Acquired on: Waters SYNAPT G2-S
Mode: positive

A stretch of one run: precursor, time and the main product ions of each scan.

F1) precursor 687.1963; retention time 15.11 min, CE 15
'147.0651','31'
'149.0428','14'
'207.0310','52'
'209.0339','15'
'221.0846','67'
'222.0822','44'
'266.9964','33'
'270.9744','12'
'281.0500','26'
'283.0487','26'
'326.9851','26'
'341.0193','61'
'342.0141','34'
'342.0211','27'
'343.0150','100'
'344.0134','45'
'345.0082','10'
'345.0140','16'
'355.0657','13'
'355.0727','12'
'356.0673','36'
'357.0674','49'
'358.0703','13'
'400.9841','17'
'402.9834','49'
'404.9812','11'
'429.0885','25'
'430.0859','11'
'431.0792','23'
'431.0900','53'
'432.0853','42'
'433.0836','11'
'436.1372','11'
'491.0579','11'
'607.7941','14'
'687.2045','12'

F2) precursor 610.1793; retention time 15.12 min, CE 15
'125.0580','6'
'127.0431','6'
'147.0653','12'
'151.0425','6'
'207.0305','10'
'221.0832','69'
'222.0838','8'
'223.0822','6'
'251.9626','6'
'266.9988','66'
'267.9841','7'
'268.0001','23'
'268.9903','10'
'268.9994','13'
'281.0498','51'
'282.0526','6'
'283.0475','11'
'285.0056','8'
'326.9645','14'
'327.9674','7'
'328.9611','12'
'355.0687','100'
'356.0685','31'
'357.0623','6'
'357.0735','10'
'358.0607','6'
'400.9734','7'
'400.9829','20'
'401.9888','8'
'402.9812','14'
'402.9897','6'
'415.0406','6'
'508.2371','7'
'578.4542','5'
'580.2786','9'
'586.3658','8'

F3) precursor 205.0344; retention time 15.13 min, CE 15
'104.9468','4'
'105.0464','7'
'107.0612','7'
'122.0601','5'
'123.0667','7'
'130.0652','5'
'133.0410','7'
'133.0640','4'
'135.0659','12'
'138.9501','7'
'146.0999','8'
'148.0734','18'
'149.0816','13'
'152.1120','12'
'153.1404','11'
'162.0902','5'
'162.1103','4'
'162.9819','6'
'162.9899','10'
'163.0668','5'
'163.0969','12'
'165.1125','5'
'175.1238','4'
'176.1069','32'
'176.1394','7'
'176.1679','5'
'177.1127','20'
'177.1179','7'
'178.0590','6'
'178.1252','36'
'179.1163','4'
'191.1443','7'
'192.1378','100'
'193.1366','27'
'193.1494','64'
'193.1697','5'

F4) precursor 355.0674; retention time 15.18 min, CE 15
'144.1231','12'
'153.0980','17'
'178.9636','13'
'179.9677','26'
'189.0520','14'
'192.1631','12'
'205.0166','26'
'222.9347','17'
'231.0628','36'
'240.1754','14'
'242.9627','14'
'248.1488','21'
'250.9719','46'
'251.9672','27'
'252.9420','14'
'258.1742','31'
'266.9970','39'
'267.0565','19'
'267.9951','30'
'268.9772','30'
'272.9266','21'
'280.8717','29'
'285.0025','17'
'286.0102','12'
'295.1865','16'
'324.9883','84'
'325.9545','21'
'326.9621','100'
'327.2772','12'
'339.0887','12'
'340.1932','15'
'340.9757','14'
'341.0131','58'
'341.1633','17'
'342.0140','19'
'355.0688','26'

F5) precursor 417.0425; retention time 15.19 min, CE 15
'105.0681','23'
'132.8891','18'
'149.0249','20'
'161.0564','16'
'171.0798','16'
'262.8682','17'
'280.8824','42'
'282.1473','15'
'284.9213','24'
'297.0187','21'
'297.9151','22'
'309.2547','91'
'312.9554','19'
'314.0817','16'
'315.1221','19'
'320.0746','24'
'320.8949','22'
'326.9720','35'
'327.9589','41'
'327.9696','27'
'328.9482','16'
'328.9627','43'
'329.9636','18'
'336.0900','15'
'339.2948','22'
'340.8474','23'
'346.9697','31'
'356.9238','16'
'384.9470','100'
'384.9564','43'
'385.9381','16'
'385.9558','19'
'400.0076','47'
'400.9753','84'
'400.9960','16'
'413.2749','41'

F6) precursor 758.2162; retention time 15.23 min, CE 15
'147.0656','26'
'148.0662','4'
'149.0444','7'
'207.0318','19'
'208.0344','3'
'221.0833','26'
'222.0811','4'
'222.0862','6'
'223.0820','3'
'225.0416','3'
'265.0191','3'
'266.9976','15'
'267.9973','5'
'281.0500','100'
'282.0511','29'
'283.0486','18'
'299.0601','6'
'324.9845','7'
'326.9632','17'
'327.9643','7'
'341.0165','50'
'342.0156','17'
'343.0125','9'
'355.0673','22'
'356.0675','4'
'400.9819','3'
'415.0331','18'
'416.0348','7'
'417.0330','4'
'429.0872','19'
'430.0818','4'
'503.1023','17'
'504.0982','2'
'504.1074','8'
'505.1015','4'
'758.2177','16'

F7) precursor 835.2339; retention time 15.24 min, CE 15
'147.0652','28'
'148.0649','8'
'149.0442','10'
'207.0329','32'
'209.0300','12'
'221.0836','53'
'222.0837','20'
'223.0824','11'
'266.9982','56'
'267.9964','24'
'268.9921','13'
'268.9999','11'
'269.9943','7'
'281.0487','68'
'281.0569','19'
'282.0524','54'
'283.0484','57'
'284.0497','11'
'285.0446','6'
'326.9637','14'
'327.9623','9'
'328.9619','13'
'329.9655','10'
'341.0175','22'
'342.0162','13'
'343.0135','42'
'344.0170','8'
'355.0667','100'
'356.0684','60'
'357.0659','96'
'358.0676','28'
'359.0613','9'
'401.9853','11'
'402.9869','7'
'417.0304','10'
'835.2341','31'

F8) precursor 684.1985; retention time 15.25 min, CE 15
'147.0651','17'
'148.0665','3'
'149.0448','10'
'150.0436','3'
'207.0322','38'
'208.0315','7'
'209.0291','3'
'221.0835','45'
'222.0845','8'
'223.0785','4'
'225.0434','4'
'266.9978','39'
'268.0021','6'
'268.9770','3'
'268.9946','4'
'281.0499','26'
'282.0461','4'
'282.0549','3'
'324.9861','16'
'325.9869','4'
'326.9674','3'
'341.0161','100'
'342.0168','42'
'343.0085','7'
'343.0176','11'
'344.0115','4'
'355.0681','38'
'356.0677','12'
'357.0665','6'
'400.9804','11'
'401.9812','4'
'402.9751','3'
'429.0862','55'
'430.0880','20'
'431.0841','11'
'684.2035','9'

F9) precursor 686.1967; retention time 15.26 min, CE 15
'100.1368','50'
'147.0658','28'
'148.0634','8'
'149.0436','10'
'149.0632','9'
'207.0320','42'
'208.0310','15'
'221.0820','17'
'221.0881','13'
'222.0859','21'
'223.0822','18'
'266.9974','23'
'267.9989','19'
'268.9926','22'
'281.0479','26'
'282.0493','22'
'324.9836','11'
'341.0164','69'
'342.0161','65'
'343.0142','100'
'344.0168','16'
'345.0097','13'
'355.0627','12'
'355.0696','35'
'356.0668','37'
'357.0663','24'
'401.9758','10'
'401.9901','10'
'402.9818','14'
'429.0784','15'
'429.0860','34'
'430.0863','38'
'431.0843','52'
'432.0823','21'
'686.1913','10'
'686.2025','14'

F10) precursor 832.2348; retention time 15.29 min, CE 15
'147.0655','19'
'149.0444','7'
'207.0318','15'
'208.0311','3'
'221.0836','45'
'222.0846','8'
'223.0811','4'
'265.0184','3'
'266.9985','29'
'267.9981','7'
'268.9947','4'
'281.0503','70'
'282.0507','16'
'283.0468','8'
'299.0590','2'
'324.9855','2'
'326.9653','12'
'327.9647','3'
'328.9628','2'
'341.0164','29'
'342.0168','7'
'343.0147','4'
'355.0685','100'
'356.0682','32'
'357.0666','19'
'400.9819','8'
'401.9856','3'
'402.9788','3'
'415.0336','14'
'416.0347','4'
'429.0871','9'
'430.0885','5'
'489.0499','2'
'503.1010','6'
'504.1073','3'
'832.2391','11'

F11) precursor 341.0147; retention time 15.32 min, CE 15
'120.0788','6'
'135.0312','3'
'139.0712','8'
'167.0147','6'
'182.9241','3'
'187.1246','3'
'198.1691','5'
'199.9135','4'
'205.0955','5'
'206.0337','7'
'211.9123','4'
'223.9345','3'
'226.8174','3'
'233.1176','3'
'240.2301','54'
'241.2267','3'
'241.2325','8'
'244.1164','3'
'248.9902','3'
'249.9906','3'
'260.8064','4'
'260.9912','3'
'261.8925','3'
'281.0543','5'
'282.3191','3'
'286.9897','3'
'294.9347','5'
'296.9143','12'
'309.0281','4'
'314.1570','3'
'323.1985','3'
'324.9845','9'
'325.9843','8'
'326.9644','100'
'326.9915','6'
'329.9562','3'

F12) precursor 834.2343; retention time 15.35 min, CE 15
'147.0659','26'
'148.0662','7'
'149.0446','10'
'207.0320','28'
'208.0322','6'
'209.0309','4'
'221.0835','59'
'222.0853','21'
'223.0815','10'
'225.0408','4'
'266.9979','42'
'268.0001','15'
'268.9962','11'
'281.0509','84'
'282.0507','42'
'283.0477','27'
'285.0102','4'
'326.9637','12'
'327.9653','6'
'341.0168','29'
'342.0139','15'
'342.0209','7'
'343.0124','9'
'355.0684','100'
'356.0689','73'
'357.0662','51'
'358.0658','14'
'400.9836','9'
'401.9828','10'
'415.0358','11'
'416.0337','11'
'417.0317','8'
'429.0876','9'
'430.0889','5'
'431.0846','5'
'834.2292','21'

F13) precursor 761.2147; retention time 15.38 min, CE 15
'147.0658','29'
'149.0458','12'
'207.0353','14'
'208.0378','7'
'221.0823','36'
'223.0823','9'
'267.0003','11'
'281.0505','100'
'282.0510','58'
'283.0432','22'
'283.0504','38'
'284.0449','8'
'285.0524','7'
'324.9865','8'
'325.9847','6'
'326.9675','8'
'327.9646','8'
'328.9585','10'
'328.9686','10'
'341.0158','42'
'342.0173','19'
'343.0080','13'
'343.0164','28'
'344.0086','8'
'356.0648','12'
'357.0651','11'
'416.0312','8'
'417.0314','14'
'429.0862','12'
'431.0843','19'
'432.0813','7'
'504.1053','9'
'505.1016','18'
'505.1117','6'
'506.1059','9'
'761.2091','16'

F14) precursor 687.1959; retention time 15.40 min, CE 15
'147.0657','17'
'149.0464','21'
'207.0316','36'
'209.0296','18'
'210.0281','11'
'221.0830','24'
'222.0870','28'
'223.0627','9'
'223.0833','16'
'224.0818','10'
'225.9209','12'
'226.0439','11'
'267.0020','33'
'268.9969','27'
'283.0493','12'
'326.9810','13'
'341.0178','100'
'342.0060','10'
'342.0132','29'
'342.0213','26'
'343.0122','90'
'343.0267','12'
'345.0133','14'
'355.0701','29'
'356.0673','17'
'356.0756','10'
'357.0690','25'
'358.0696','21'
'402.9797','19'
'429.0854','24'
'430.0794','21'
'431.0792','41'
'431.0915','16'
'432.0828','31'
'465.7531','13'
'687.1972','28'

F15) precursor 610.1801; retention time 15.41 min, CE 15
'131.0326','5'
'147.0662','31'
'149.0443','11'
'150.0429','10'
'207.0310','9'
'214.9958','6'
'221.0795','20'
'221.0845','28'
'222.0900','4'
'223.0786','13'
'251.9704','5'
'252.1125','5'
'266.9969','64'
'267.0018','27'
'267.9956','22'
'268.9988','8'
'281.0504','66'
'283.0432','7'
'283.0527','6'
'285.0092','5'
'299.0606','6'
'326.9655','17'
'327.9610','5'
'355.0698','100'
'356.0700','53'
'357.0659','15'
'357.0727','6'
'384.9537','6'
'400.9814','26'
'402.9808','9'
'415.0338','8'
'416.0320','8'
'418.9922','9'
'421.0039','5'
'440.2244','6'
'610.1808','8'

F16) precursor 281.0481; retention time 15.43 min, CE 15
'108.8970','16'
'113.9540','11'
'121.1001','10'
'123.9143','18'
'143.1124','11'
'145.1154','12'
'147.9402','23'
'156.9053','13'
'163.8961','15'
'164.9908','11'
'178.1242','18'
'178.9635','45'
'179.9657','30'
'180.1285','28'
'191.0009','12'
'192.0028','11'
'198.9191','73'
'201.9149','11'
'203.0006','13'
'216.9263','19'
'222.9380','38'
'236.1241','18'
'246.0869','11'
'248.9872','100'
'249.9865','27'
'250.9652','57'
'251.0049','17'
'251.9641','27'
'256.7606','11'
'257.1458','20'
'263.7950','37'
'265.0191','36'
'265.0256','13'
'266.0265','13'
'266.9998','71'
'277.0092','56'

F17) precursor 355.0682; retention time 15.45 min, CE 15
'126.8584','9'
'134.9951','8'
'159.0886','7'
'175.1506','11'
'187.1487','9'
'192.9796','14'
'225.0519','9'
'226.8910','8'
'235.1657','13'
'237.1505','6'
'250.9674','97'
'251.9666','23'
'252.9651','22'
'252.9997','7'
'259.2678','50'
'266.1681','11'
'267.0012','72'
'267.9960','14'
'268.9948','14'
'275.1736','14'
'279.8972','13'
'280.9136','100'
'296.9213','24'
'315.3494','9'
'324.3253','7'
'324.9798','47'
'324.9910','9'
'326.9540','7'
'326.9654','52'
'326.9735','11'
'328.0020','14'
'339.1825','10'
'339.3774','7'
'340.0926','7'
'340.1935','8'
'341.0163','58'

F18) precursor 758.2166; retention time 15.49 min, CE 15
'147.0656','27'
'148.0672','3'
'149.0432','6'
'197.8517','4'
'207.0314','18'
'221.0837','30'
'222.0842','7'
'225.0428','4'
'265.0205','5'
'266.9981','13'
'267.9961','3'
'268.9990','3'
'281.0496','100'
'282.0499','22'
'283.0478','14'
'324.9847','9'
'325.9838','3'
'326.9648','19'
'327.9644','5'
'337.6527','3'
'341.0163','53'
'342.0167','21'
'343.0131','5'
'355.0684','19'
'356.0728','4'
'415.0345','21'
'416.0358','8'
'417.0357','3'
'425.7999','3'
'429.0855','14'
'430.0844','11'
'431.0836','5'
'503.1036','15'
'504.1116','3'
'505.1050','5'
'758.2156','13'

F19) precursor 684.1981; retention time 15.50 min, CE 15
'101.0156','11'
'147.0655','19'
'148.0645','3'
'149.0455','7'
'207.0320','44'
'208.0335','8'
'209.0273','4'
'221.0839','47'
'222.0843','12'
'223.0825','3'
'225.0425','4'
'265.0190','3'
'266.9980','39'
'267.9937','4'
'268.0014','5'
'268.9924','3'
'281.0497','31'
'282.0505','4'
'283.0480','8'
'324.9866','14'
'325.9839','7'
'341.0158','100'
'342.0174','35'
'343.0140','25'
'355.0679','41'
'356.0684','15'
'357.0663','13'
'359.0305','6'
'400.9822','25'
'401.9803','10'
'402.9793','5'
'429.0867','55'
'430.0850','30'
'431.0777','8'
'431.0898','6'
'684.1962','17'

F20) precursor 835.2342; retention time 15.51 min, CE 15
'147.0650','26'
'148.0649','13'
'207.0331','23'
'221.0841','57'
'222.0861','26'
'223.0835','21'
'224.0812','13'
'266.9995','35'
'267.9978','14'
'268.9950','20'
'281.0497','97'
'282.0513','42'
'283.0461','36'
'326.9615','14'
'327.9625','9'
'328.9635','10'
'341.0176','29'
'342.0143','15'
'342.0216','8'
'343.0153','19'
'344.0178','8'
'355.0667','100'
'356.0630','23'
'356.0711','51'
'357.0654','82'
'358.0683','19'
'401.9837','9'
'402.9815','10'
'415.0327','13'
'417.0294','22'
'417.0397','9'
'429.0826','9'
'430.0878','9'
'431.0840','9'
'505.1001','9'
'835.2324','17'

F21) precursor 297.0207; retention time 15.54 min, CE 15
'132.0865','22'
'156.0792','16'
'176.9818','13'
'177.7932','12'
'178.9937','12'
'180.9825','15'
'190.9995','58'
'192.9792','12'
'194.9936','18'
'201.0900','20'
'206.0136','14'
'226.9306','20'
'234.9747','15'
'242.9215','16'
'248.9846','20'
'248.9908','69'
'249.9881','30'
'250.9635','24'
'250.9837','27'
'251.0016','35'
'251.9719','11'
'252.9477','25'
'265.0125','23'
'265.0212','29'
'266.0203','37'
'266.1883','13'
'266.9974','24'
'267.0020','12'
'267.0133','13'
'267.0291','20'
'267.0358','50'
'268.0323','18'
'269.0289','19'
'269.0349','11'
'281.0508','100'
'282.0557','21'

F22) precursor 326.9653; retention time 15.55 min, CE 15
'111.0474','54'
'133.0122','31'
'148.1149','36'
'149.0953','37'
'152.0612','88'
'153.0948','28'
'165.1267','66'
'166.0971','43'
'168.0548','37'
'189.1113','69'
'190.1208','28'
'196.9397','27'
'198.9180','25'
'198.9846','64'
'200.9192','36'
'207.0653','43'
'208.1337','100'
'224.9302','45'
'237.9487','49'
'240.9078','52'
'244.7961','34'
'252.9477','55'
'252.9590','24'
'266.9568','37'
'268.2661','34'
'268.9711','31'
'268.9923','30'
'270.9796','25'
'282.2384','43'
'285.8121','24'
'296.9391','51'
'300.0864','24'
'309.2828','61'
'309.9508','22'
'310.1395','36'
'312.1046','24'

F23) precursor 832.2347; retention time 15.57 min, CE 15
'147.0658','21'
'148.0670','4'
'149.0454','6'
'207.0325','18'
'221.0841','49'
'222.0853','10'
'223.0808','4'
'266.9991','40'
'268.0001','9'
'268.9977','5'
'274.7798','7'
'281.0504','78'
'282.0517','23'
'283.0452','6'
'283.0581','3'
'324.9886','3'
'326.9655','20'
'327.9615','3'
'341.0172','32'
'342.0159','13'
'343.0152','7'
'355.0681','100'
'356.0686','40'
'357.0653','16'
'358.0665','4'
'400.9819','10'
'401.9833','7'
'415.0328','14'
'416.0314','8'
'429.0870','17'
'430.0865','6'
'431.0841','3'
'489.0574','5'
'503.1053','5'
'504.1062','5'
'832.2324','28'

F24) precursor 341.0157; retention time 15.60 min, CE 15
'100.0758','3'
'109.0996','10'
'122.9795','5'
'136.0055','3'
'145.1049','4'
'153.0790','3'
'197.0579','4'
'212.9187','3'
'213.9108','3'
'226.2131','9'
'237.8358','4'
'238.9154','5'
'239.9272','3'
'240.2311','33'
'241.2311','3'
'241.2363','3'
'242.7949','5'
'250.9658','5'
'281.0538','6'
'282.9414','5'
'294.1700','3'
'296.2901','4'
'296.9117','6'
'296.9193','16'
'297.9192','3'
'301.8441','4'
'304.2004','3'
'310.9432','3'
'324.9852','27'
'325.9370','3'
'325.9570','4'
'325.9871','5'
'326.9420','5'
'326.9646','100'
'327.9564','5'
'327.9678','15'

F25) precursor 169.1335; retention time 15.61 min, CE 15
'106.0630','83'
'113.0715','42'
'145.1010','97'
'150.0388','58'
'151.0861','44'
'153.0684','61'
'156.0793','89'
'169.1339','100'

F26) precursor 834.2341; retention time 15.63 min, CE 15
'147.0645','18'
'149.0461','6'
'207.0314','21'
'221.0818','24'
'221.0877','15'
'222.0852','8'
'223.0824','8'
'266.9976','29'
'267.9986','17'
'268.9932','10'
'281.0502','69'
'282.0526','33'
'283.0479','22'
'284.0475','4'
'326.9644','11'
'328.9605','4'
'341.0171','20'
'342.0155','15'
'343.0144','10'
'355.0679','100'
'356.0695','52'
'357.0653','60'
'357.0724','19'
'358.0654','7'
'400.9796','12'
'401.9821','8'
'402.9825','5'
'415.0349','11'
'416.0319','6'
'417.0341','5'
'418.0309','4'
'429.0911','6'
'430.0856','11'
'470.6849','8'
'503.1010','5'
'834.2377','30'

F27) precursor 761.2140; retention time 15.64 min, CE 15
'147.0653','26'
'148.0679','17'
'149.0441','12'
'149.0629','11'
'181.9918','17'
'207.0320','30'
'209.0298','9'
'221.0848','35'
'222.0842','19'
'223.0843','11'
'265.0172','8'
'266.9948','10'
'281.0494','100'
'282.0468','49'
'282.0560','23'
'283.0464','75'
'284.0463','14'
'326.9654','18'
'327.9640','9'
'328.9609','14'
'341.0189','33'
'342.0180','28'
'343.0145','73'
'344.0167','9'
'355.0663','14'
'356.0752','11'
'415.0378','16'
'416.0336','20'
'417.0314','10'
'418.0367','9'
'429.0793','9'
'431.0843','31'
'432.0822','10'
'505.1057','21'
'506.0984','12'
'761.2091','20'

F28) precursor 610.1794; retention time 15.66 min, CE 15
'147.0617','7'
'147.0657','18'
'149.0434','7'
'151.0420','3'
'166.9441','9'
'207.0314','10'
'209.0319','3'
'221.0848','40'
'222.0835','7'
'222.0901','3'
'223.0835','6'
'250.9657','11'
'265.0164','7'
'266.9977','81'
'267.9936','10'
'268.0019','12'
'268.9923','3'
'269.0006','6'
'281.0506','36'
'282.0444','4'
'282.0519','11'
'283.0472','14'
'326.9629','10'
'342.0141','4'
'355.0691','100'
'356.0669','25'
'357.0663','25'
'358.7536','3'
'400.9830','27'
'401.9778','9'
'402.9836','6'
'415.0385','5'
'486.2947','4'
'557.9692','3'
'610.1708','7'
'610.1842','9'

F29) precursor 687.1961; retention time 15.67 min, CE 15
'147.0641','24'
'147.0685','11'
'148.0646','14'
'149.0440','18'
'149.0619','16'
'207.0319','50'
'207.0366','12'
'208.0331','22'
'221.0829','48'
'222.0831','14'
'223.0824','32'
'224.0818','12'
'266.9954','20'
'268.9969','20'
'281.0513','27'
'282.0515','14'
'283.0486','18'
'284.0470','11'
'291.2755','17'
'341.0170','100'
'342.0169','58'
'343.0101','49'
'343.0171','84'
'344.0110','21'
'355.0680','16'
'356.0683','18'
'357.0635','32'
'387.8257','13'
'402.9874','19'
'403.9790','11'
'429.0842','13'
'430.0840','28'
'431.0845','58'
'432.0804','18'
'687.1921','14'
'687.2036','41'

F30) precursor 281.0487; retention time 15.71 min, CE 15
'105.8875','12'
'110.8683','14'
'124.1432','14'
'133.0179','14'
'140.1472','17'
'146.1863','44'
'164.8343','37'
'178.9658','49'
'179.0004','14'
'179.8750','14'
'180.0652','16'
'181.1404','20'
'192.1037','16'
'192.9823','24'
'198.9169','33'
'199.0040','17'
'202.0517','20'
'205.0160','30'
'206.2580','26'
'209.0111','14'
'212.9691','14'
'220.7477','18'
'222.9362','37'
'230.2524','17'
'234.9712','15'
'248.9879','51'
'249.9913','27'
'250.9673','73'
'250.9787','27'
'251.0011','13'
'251.9682','14'
'252.9423','17'
'265.0111','13'
'265.0219','42'
'266.9989','100'
'267.9979','12'

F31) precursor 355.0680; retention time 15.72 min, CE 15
'112.9197','40'
'145.0905','3'
'190.7889','100'
'190.8452','4'
'192.9825','4'
'222.9322','10'
'222.9407','6'
'236.9612','4'
'250.9696','23'
'251.9641','7'
'252.9603','3'
'253.1078','4'
'258.8834','4'
'265.1069','3'
'266.9987','73'
'267.9980','9'
'268.9771','5'
'268.9945','10'
'282.9809','3'
'285.0050','4'
'286.8951','4'
'296.9203','13'
'304.1269','3'
'305.9247','3'
'308.9479','4'
'309.2708','3'
'316.9234','5'
'324.9865','35'
'325.9871','10'
'326.9656','34'
'326.9981','8'
'327.6892','4'
'328.8603','3'
'338.0224','4'
'341.0188','21'
'355.0661','3'

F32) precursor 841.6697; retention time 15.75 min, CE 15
'243.0838','7'
'266.9966','4'
'267.1634','6'
'313.2758','7'
'322.3057','6'
'339.0335','8'
'342.0231','5'
'389.7265','6'
'391.0416','4'
'393.0345','8'
'397.2894','5'
'441.3124','5'
'499.3752','6'
'514.1994','5'
'524.4720','9'
'539.6183','8'
'548.4649','5'
'549.4802','6'
'551.5095','6'
'559.4756','6'
'566.5271','7'
'596.4763','6'
'618.7653','8'
'622.6122','5'
'633.1339','4'
'637.1998','5'
'657.4664','6'
'691.8430','4'
'730.0499','4'
'733.2014','4'
'768.7018','5'
'780.5856','9'
'815.6407','4'
'818.8865','6'
'834.5651','11'
'841.6630','100'

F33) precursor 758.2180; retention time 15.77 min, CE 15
'147.0652','19'
'148.0637','4'
'149.0453','5'
'207.0320','27'
'208.0322','4'
'221.0843','27'
'222.0857','5'
'223.0818','3'
'265.0194','4'
'266.9991','12'
'281.0501','100'
'282.0515','31'
'283.0483','13'
'299.0606','4'
'324.9876','8'
'325.9835','4'
'326.9644','12'
'327.6647','4'
'327.9637','4'
'328.9640','4'
'341.0174','46'
'342.0178','17'
'343.0155','9'
'355.0687','17'
'356.0685','7'
'415.0367','16'
'416.0336','5'
'417.0327','4'
'429.0872','18'
'503.1021','11'
'504.1021','4'
'505.1018','5'
'506.1035','3'
'540.9817','5'
'758.2089','5'
'758.2239','9'

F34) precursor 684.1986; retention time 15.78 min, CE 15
'134.8425','8'
'147.0659','25'
'148.0655','4'
'149.0451','3'
'207.0319','29'
'208.0316','7'
'209.0302','4'
'221.0834','30'
'222.0851','5'
'223.0851','4'
'225.0442','6'
'266.9979','26'
'267.9977','6'
'268.9982','3'
'281.0501','20'
'282.0506','5'
'283.0487','7'
'324.9873','13'
'325.9903','4'
'326.9846','3'
'341.0172','100'
'342.0159','33'
'343.0151','19'
'355.0685','47'
'356.0681','8'
'356.0750','3'
'357.0674','8'
'359.0273','4'
'400.9837','16'
'402.9851','3'
'429.0867','45'
'430.0862','20'
'431.0867','13'
'616.1960','3'
'684.1937','7'
'684.2068','7'

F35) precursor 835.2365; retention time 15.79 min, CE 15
'147.0655','34'
'207.0349','20'
'221.0836','54'
'222.0856','25'
'223.0797','26'
'267.0005','28'
'267.9984','18'
'268.9973','13'
'281.0488','78'
'282.0503','44'
'283.0483','48'
'284.0500','12'
'326.9630','7'
'341.0149','34'
'341.0238','10'
'342.0181','12'
'343.0119','12'
'343.0217','8'
'355.0691','100'
'356.0641','37'
'356.0713','45'
'357.0679','72'
'358.0634','21'
'383.9987','10'
'416.0305','7'
'417.0314','23'
'431.0830','7'
'535.4742','13'
'549.4890','18'
'549.4990','8'
'563.5005','37'
'564.5033','7'
'565.5142','16'
'577.5131','10'
'835.2275','15'
'835.2444','14'

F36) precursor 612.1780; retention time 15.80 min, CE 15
'147.0636','13'
'165.8016','18'
'207.0349','16'
'209.2317','12'
'221.0835','71'
'223.0809','14'
'250.9645','10'
'266.9990','100'
'267.9993','86'
'268.9980','91'
'269.0969','10'
'269.9973','10'
'281.0499','75'
'282.0472','32'
'282.0546','18'
'283.0476','47'
'283.2625','12'
'326.9634','19'
'327.9659','16'
'328.9613','16'
'343.0217','10'
'355.0694','68'
'356.0663','22'
'356.0744','16'
'357.0651','88'
'358.0722','56'
'386.9536','14'
'400.9810','21'
'401.9864','15'
'402.9725','12'
'402.9831','56'
'415.2596','13'
'417.0270','14'
'530.5921','18'
'554.3040','10'
'612.1740','20'

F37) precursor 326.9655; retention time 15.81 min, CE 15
'107.0847','23'
'133.0997','53'
'141.0698','23'
'147.1034','29'
'152.0623','21'
'153.8614','68'
'162.1019','35'
'171.1130','22'
'178.9995','37'
'186.2227','53'
'194.0971','38'
'215.0255','27'
'216.0644','30'
'220.9556','52'
'223.9584','29'
'224.1472','100'
'224.9216','25'
'226.9275','21'
'229.1051','67'
'233.0343','31'
'237.9491','21'
'242.9240','21'
'244.7919','27'
'244.8899','27'
'245.2697','36'
'245.7903','30'
'251.1748','25'
'252.9453','43'
'252.9646','34'
'253.9451','75'
'266.9784','65'
'268.1671','39'
'268.9777','33'
'268.9962','34'
'281.9818','23'
'295.9319','33'

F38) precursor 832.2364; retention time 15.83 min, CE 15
'147.0662','19'
'149.0453','4'
'207.0329','16'
'221.0836','39'
'222.0816','5'
'222.0881','4'
'224.2787','3'
'266.9984','25'
'268.0004','7'
'281.0507','66'
'282.0510','21'
'283.0498','7'
'324.9879','5'
'326.9658','7'
'327.9661','5'
'328.9640','3'
'341.0158','20'
'341.0228','9'
'342.0157','5'
'355.0685','100'
'356.0700','23'
'357.0647','10'
'357.0737','5'
'400.9840','9'
'401.9845','4'
'415.0361','10'
'416.0374','5'
'429.0853','10'
'430.0879','4'
'475.6929','5'
'503.1065','8'
'519.7208','5'
'563.4949','3'
'639.5632','6'
'795.3779','4'
'832.2375','12'

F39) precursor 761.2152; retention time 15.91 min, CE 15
'147.0657','34'
'148.0676','7'
'149.0456','11'
'149.0616','11'
'207.0305','23'
'221.0856','23'
'222.0827','9'
'266.9991','19'
'281.0508','100'
'282.0510','65'
'283.0492','54'
'284.0443','8'
'296.1022','9'
'326.9654','14'
'327.9663','11'
'328.9571','11'
'341.0155','38'
'342.0186','18'
'343.0153','42'
'344.0186','13'
'356.0688','11'
'357.0656','16'
'357.1743','20'
'402.9833','8'
'416.0324','12'
'417.0329','30'
'418.0356','9'
'419.0363','9'
'431.0772','8'
'431.0845','20'
'505.1130','9'
'528.8455','19'
'563.0743','23'
'611.5868','14'
'725.0798','8'
'761.2185','24'

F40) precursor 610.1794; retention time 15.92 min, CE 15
'147.0634','8'
'147.0683','8'
'148.0636','5'
'149.0442','7'
'207.0302','6'
'221.0844','49'
'222.0861','5'
'223.0847','3'
'250.9650','6'
'265.0192','8'
'266.0164','3'
'266.9988','59'
'267.9985','16'
'268.9779','4'
'268.9962','6'
'281.0496','42'
'282.0451','7'
'282.0539','11'
'283.0471','7'
'283.2613','5'
'285.0084','4'
'326.9655','12'
'327.9681','6'
'341.0173','3'
'355.0678','100'
'356.0677','30'
'357.0642','13'
'357.0760','4'
'371.1013','4'
'384.9515','5'
'400.9823','22'
'401.9817','10'
'402.9776','5'
'403.9843','3'
'415.0338','7'
'610.1762','4'
